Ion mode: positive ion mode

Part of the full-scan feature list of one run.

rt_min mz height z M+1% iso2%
50.91 1101.612 1.6e4 - - -
50.91 379.029 1.5e4 - - -
50.91 1092.841 1.4e4 - - -
50.91 1062.509 1.3e4 - - -
50.91 726.469 9.2e3 - - -
50.94 117.590 1.5e4 - - -
50.94 1107.676 1.3e4 - - -
50.94 1024.787 1.1e4 - - -
50.94 726.524 1.0e4 - - -
50.97 308.000 3.8e4 - - -
50.97 561.842 2.3e4 - - -
50.97 376.021 2.1e4 - - -
50.97 609.269 1.7e4 - - -
50.97 828.657 1.7e4 - - -
50.97 1334.050 1.3e4 - - -
51.00 188.019 3.7e4 - - -
51.00 539.622 1.6e4 - - -
51.00 1139.573 1.4e4 - - -
51.00 598.491 1.1e4 - - -
51.00 729.447 1.0e4 - - -
51.03 493.117 2.4e4 - - -
51.03 1115.849 1.1e4 - - -
51.03 724.453 9.5e3 - - -
51.06 997.766 2.9e4 1 75 -
51.06 1014.793 2.0e4 1 65 -
51.06 702.536 1.4e4 - - -
51.06 609.238 1.0e4 - - -
51.09 1019.751 3.6e4 - - -
51.09 1084.516 1.7e4 - - -
51.09 249.206 1.1e4 - - -
51.12 308.000 4.3e4 - - -
51.12 378.018 2.7e4 - - -
51.12 189.018 2.2e4 - - -
51.12 377.046 1.8e4 - - -
51.15 1101.633 1.7e4 1 85 -
51.18 366.282 1.4e4 - - -
51.18 726.482 9.5e3 - - -
51.21 336.326 3.0e4 - - -
51.21 1442.041 1.9e4 - - -
51.21 378.050 9.1e3 - - -
51.24 1320.774 2.1e4 1 52 -
51.24 658.510 2.0e4 - - -
51.24 608.268 1.3e4 - - -
51.24 1146.755 1.3e4 1 83 -
51.24 818.916 9.2e3 - - -
51.27 1084.692 3.0e4 - - -
51.27 1036.778 2.6e4 - - -
51.27 1340.837 1.7e4 1 76 -
51.27 612.208 1.6e4 - - -
51.27 1118.765 1.3e4 - - -
51.27 1444.058 1.2e4 - - -
51.27 754.546 1.1e4 - - -
51.30 309.997 3.4e4 - - -
51.30 1315.740 2.6e4 - - -
51.30 1082.498 9.0e3 - - -
51.33 562.320 1.3e4 - - -
51.33 1134.746 1.1e4 - - -
51.33 366.276 1.1e4 - - -
51.36 732.530 5.5e4 1 31 -
51.36 1317.755 4.5e4 - - -
51.36 1039.797 2.6e4 - - -
51.36 1439.020 1.3e4 1 97 -
51.36 886.557 1.3e4 - - -
51.36 1114.730 1.1e4 - - -
51.39 308.001 4.7e4 - - -
51.39 236.186 1.8e4 - - -
51.39 1294.760 1.7e4 - - -
51.39 1176.196 1.4e4 2 110 -
51.39 117.590 1.3e4 - - -
51.42 1023.784 1.5e4 - - -
51.42 366.272 1.3e4 - - -
51.45 1319.768 3.3e4 - - -
51.45 614.484 2.0e4 - - -
51.45 866.529 1.3e4 - - -
51.45 733.536 1.2e4 - - -
51.45 640.286 8.9e3 - - -
51.48 540.612 4.2e4 - - -
51.48 188.019 3.6e4 - - -
51.48 924.272 9.0e3 - - -
51.48 377.050 8.7e3 - - -
51.51 1495.778 1.7e4 - - -
51.51 125.346 1.0e4 - - -
51.54 1318.759 3.6e4 - - -
51.54 469.354 2.3e4 - - -
51.54 1040.811 1.5e4 - - -
51.54 1139.618 8.9e3 - - -
51.54 609.413 8.9e3 - - -
51.57 1038.794 3.9e4 - - -
51.57 1037.780 1.7e4 - - -
51.57 872.577 1.6e4 - - -
51.57 818.413 1.5e4 - - -
51.57 1104.707 1.4e4 - - -
51.57 117.589 1.3e4 - - -
51.57 562.361 1.3e4 - - -
51.57 741.526 1.1e4 - - -
51.63 1124.721 4.1e4 - - -
51.63 377.046 1.6e4 - - -
51.65 188.019 3.6e4 - - -
51.65 482.405 2.2e4 - - -
51.65 570.458 2.2e4 - - -
